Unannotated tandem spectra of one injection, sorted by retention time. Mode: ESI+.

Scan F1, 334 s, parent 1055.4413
[[184.052, 0.15], [512.342, 0.13], [513.319, 0.25], [563.354, 0.11], [597.336, 0.11], [622.029, 0.11], [623.359, 0.11], [638.602, 0.16], [671.398, 0.10], [1051.652, 0.10], [1052.634, 0.10], [1053.588, 0.11], [1053.649, 0.13], [1055.441, 1.00]]

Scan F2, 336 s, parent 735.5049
[[109.073, 0.02], [184.053, 0.02], [335.207, 0.04], [367.238, 0.06], [368.242, 0.02], [391.239, 0.03], [409.244, 0.02], [423.265, 0.06], [474.375, 0.03], [595.474, 0.03], [599.501, 0.13], [732.476, 0.02], [733.487, 0.06], [735.505, 1.00]]

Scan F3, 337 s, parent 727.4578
[[149.109, 0.15], [235.190, 0.15], [261.205, 0.24], [269.161, 0.18], [277.202, 0.19], [295.214, 0.40], [317.237, 0.18], [377.222, 1.00], [489.354, 0.59], [490.358, 0.19], [529.387, 0.94], [530.390, 0.38], [611.465, 0.15], [629.478, 0.18]]

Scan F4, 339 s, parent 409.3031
[[131.059, 0.60], [145.077, 1.00], [157.078, 0.54], [171.096, 0.67], [183.097, 0.62], [195.098, 0.61], [197.113, 0.67], [209.115, 0.53], [235.131, 0.77], [237.148, 0.51], [361.243, 0.82], [378.292, 0.53], [389.276, 0.53], [409.303, 0.77]]

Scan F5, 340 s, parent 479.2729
[[132.002, 0.02], [140.010, 0.04], [188.071, 0.03], [229.066, 0.07], [325.203, 0.22], [326.206, 0.04], [353.199, 0.18], [354.202, 0.05], [371.211, 0.65], [372.214, 0.15], [373.217, 0.02], [477.260, 0.01], [477.302, 0.01], [479.272, 1.00]]

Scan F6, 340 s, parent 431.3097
[[69.037, 0.36], [93.038, 0.32], [95.055, 0.28], [105.041, 0.33], [107.056, 0.38], [109.072, 0.55], [133.075, 0.36], [145.078, 0.34], [147.092, 0.41], [271.153, 0.31], [327.257, 0.60], [395.286, 0.33], [413.296, 0.57], [431.310, 1.00]]

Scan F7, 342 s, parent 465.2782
[[120.962, 0.02], [128.044, 0.02], [174.054, 0.03], [341.199, 0.03], [373.226, 0.05], [374.229, 0.02], [401.222, 0.06], [405.254, 0.16], [406.257, 0.04], [433.250, 0.25], [434.255, 0.07], [435.257, 0.01], [463.286, 0.02], [465.278, 1.00]]

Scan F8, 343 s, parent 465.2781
[[120.964, 0.02], [128.045, 0.02], [174.054, 0.02], [341.196, 0.03], [342.206, 0.01], [373.226, 0.06], [374.236, 0.02], [401.223, 0.05], [405.252, 0.15], [406.255, 0.04], [433.250, 0.22], [434.253, 0.07], [463.286, 0.02], [465.279, 1.00]]

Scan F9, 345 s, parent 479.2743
[[132.004, 0.01], [229.067, 0.05], [325.203, 0.19], [326.206, 0.04], [353.200, 0.15], [354.204, 0.04], [355.215, 0.01], [371.211, 0.54], [372.215, 0.13], [373.220, 0.02], [419.270, 0.02], [461.285, 0.02], [479.274, 1.00]]

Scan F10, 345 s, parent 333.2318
[[93.039, 0.36], [95.056, 0.18], [107.057, 0.54], [119.059, 0.19], [121.074, 0.30], [135.092, 0.25], [145.077, 0.26], [147.093, 0.30], [149.109, 1.00], [163.125, 0.18], [171.096, 0.15], [191.088, 0.22], [199.129, 0.12], [245.139, 0.14]]

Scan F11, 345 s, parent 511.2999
[[86.065, 0.03], [132.003, 0.22], [132.076, 0.06], [142.061, 0.06], [174.054, 0.04], [188.071, 0.11], [229.065, 0.04], [265.239, 0.06], [325.202, 0.18], [353.200, 0.19], [371.211, 0.65], [372.213, 0.17], [509.357, 0.26], [511.299, 1.00]]

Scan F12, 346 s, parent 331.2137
[[67.020, 0.05], [83.053, 0.07], [93.039, 0.11], [95.055, 0.11], [105.041, 0.05], [107.058, 0.08], [109.073, 0.11], [133.077, 0.11], [143.061, 0.08], [145.077, 0.05], [147.092, 0.10], [149.073, 0.05], [149.109, 0.07], [331.213, 1.00]]

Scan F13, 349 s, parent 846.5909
[[184.053, 1.00], [185.056, 0.06], [433.251, 0.45], [434.254, 0.13], [435.257, 0.03], [674.440, 0.02], [728.487, 0.03], [796.553, 0.02], [846.591, 0.13]]

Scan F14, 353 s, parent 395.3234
[[69.036, 0.47], [83.054, 0.40], [157.078, 0.71], [159.094, 0.44], [169.079, 0.38], [183.096, 0.38], [197.113, 0.49], [199.129, 0.55], [211.130, 1.00], [213.145, 0.52], [225.147, 0.40], [251.165, 0.71], [253.179, 0.54], [377.313, 0.41]]

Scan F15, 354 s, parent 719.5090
[[319.217, 0.01], [335.248, 0.01], [367.237, 0.12], [368.240, 0.02], [375.242, 0.01], [423.264, 0.09], [424.272, 0.02], [599.499, 0.01], [600.515, 0.01], [621.490, 0.01], [622.479, 0.01], [716.460, 0.01], [717.453, 0.01], [719.509, 1.00]]

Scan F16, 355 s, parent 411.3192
[[83.054, 0.52], [131.059, 0.57], [145.077, 0.65], [147.093, 0.53], [157.078, 1.00], [171.095, 0.51], [173.074, 0.73], [183.094, 0.58], [197.113, 0.70], [227.126, 0.52], [269.176, 0.52], [393.309, 0.78], [409.302, 0.49], [411.320, 0.56]]

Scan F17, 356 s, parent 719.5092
[[335.245, 0.01], [367.237, 0.11], [368.241, 0.03], [375.243, 0.01], [393.252, 0.01], [423.265, 0.07], [424.273, 0.01], [481.290, 0.02], [599.506, 0.01], [621.485, 0.02], [622.491, 0.01], [716.438, 0.01], [717.489, 0.03], [719.509, 1.00]]

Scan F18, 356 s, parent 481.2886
[[355.215, 0.44], [356.219, 0.11], [357.222, 0.01], [373.226, 0.01], [481.288, 1.00]]

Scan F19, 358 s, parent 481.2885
[[132.004, 0.02], [188.069, 0.01], [355.215, 0.47], [356.218, 0.12], [357.222, 0.01], [373.224, 0.02], [478.306, 0.01], [479.309, 0.03], [481.288, 1.00]]

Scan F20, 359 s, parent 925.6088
[[355.217, 0.02], [435.265, 0.03], [467.293, 0.94], [468.297, 0.26], [469.300, 0.04], [479.309, 0.02], [481.288, 1.00], [482.292, 0.29], [483.271, 0.11], [484.275, 0.03]]

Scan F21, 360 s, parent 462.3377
[[95.055, 0.05], [153.032, 0.04], [255.253, 0.03], [279.217, 0.04], [281.234, 0.07], [303.220, 0.43], [304.223, 0.10], [307.252, 0.10], [321.231, 1.00], [322.235, 0.24], [353.259, 0.11], [375.243, 0.03], [407.269, 0.12], [435.266, 0.15]]

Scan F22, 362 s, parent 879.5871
[[403.237, 0.02], [405.254, 0.05], [435.265, 0.29], [436.269, 0.08], [437.281, 0.16], [438.284, 0.03], [451.313, 0.04], [465.293, 0.05], [467.294, 1.00], [468.298, 0.26], [469.300, 0.04], [493.309, 0.04], [494.314, 0.03], [497.322, 0.03]]

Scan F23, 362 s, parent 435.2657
[[95.055, 0.02], [154.987, 0.02], [263.220, 0.03], [337.263, 0.02], [339.281, 0.02], [343.215, 0.07], [344.218, 0.02], [375.241, 0.06], [376.247, 0.02], [377.259, 0.04], [403.238, 0.75], [404.241, 0.18], [405.248, 0.05], [435.265, 1.00]]

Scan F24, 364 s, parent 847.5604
[[184.053, 0.13], [407.271, 0.02], [435.266, 1.00], [436.270, 0.26], [436.334, 0.22], [437.280, 0.16], [437.337, 0.05], [438.284, 0.03], [493.309, 0.03]]

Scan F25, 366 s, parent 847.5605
[[184.053, 0.12], [435.266, 1.00], [436.270, 0.27], [436.333, 0.03], [437.274, 0.05]]

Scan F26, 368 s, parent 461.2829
[[109.073, 0.03], [121.074, 0.04], [135.093, 0.03], [303.218, 0.06], [321.234, 0.05], [335.247, 0.03], [349.268, 0.03], [403.275, 0.03], [416.286, 0.04], [429.255, 0.45], [430.260, 0.15], [431.264, 0.03], [447.285, 0.02], [461.282, 1.00]]

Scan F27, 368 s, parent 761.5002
[[109.072, 0.07], [209.135, 0.06], [263.221, 0.08], [277.203, 0.11], [337.264, 0.09], [349.132, 0.07], [491.369, 1.00], [492.373, 0.34], [493.375, 0.06], [531.402, 0.13], [545.418, 0.68], [546.421, 0.25], [613.484, 0.44], [614.486, 0.17]]

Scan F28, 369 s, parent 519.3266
[[105.041, 0.01], [176.051, 0.01], [184.052, 0.10], [395.250, 0.04], [396.252, 0.01], [427.275, 0.05], [428.280, 0.02], [455.271, 0.04], [456.272, 0.01], [459.302, 0.12], [460.306, 0.04], [487.299, 0.21], [488.303, 0.08], [519.326, 1.00]]

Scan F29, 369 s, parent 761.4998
[[109.073, 0.08], [209.135, 0.09], [263.223, 0.11], [277.203, 0.13], [337.264, 0.13], [349.132, 0.08], [491.369, 1.00], [492.372, 0.33], [531.401, 0.14], [532.403, 0.07], [545.418, 0.81], [546.421, 0.33], [613.482, 0.48], [614.487, 0.22]]

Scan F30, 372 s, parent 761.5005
[[109.073, 0.06], [154.988, 0.07], [229.126, 0.05], [263.222, 0.10], [277.203, 0.12], [337.264, 0.10], [491.369, 1.00], [492.373, 0.36], [493.379, 0.06], [531.403, 0.10], [545.418, 0.52], [546.421, 0.20], [613.483, 0.34], [614.485, 0.17]]

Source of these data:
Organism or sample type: Amanita pantherinoides
Mass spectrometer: impact HD
Extract: methanol
Material: mushroom fruiting body tissue
Setting: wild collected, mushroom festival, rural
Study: Mount Pisgah Mushrooms 2019 Samples
Keywords: Mushrooms, Mount Pisgah
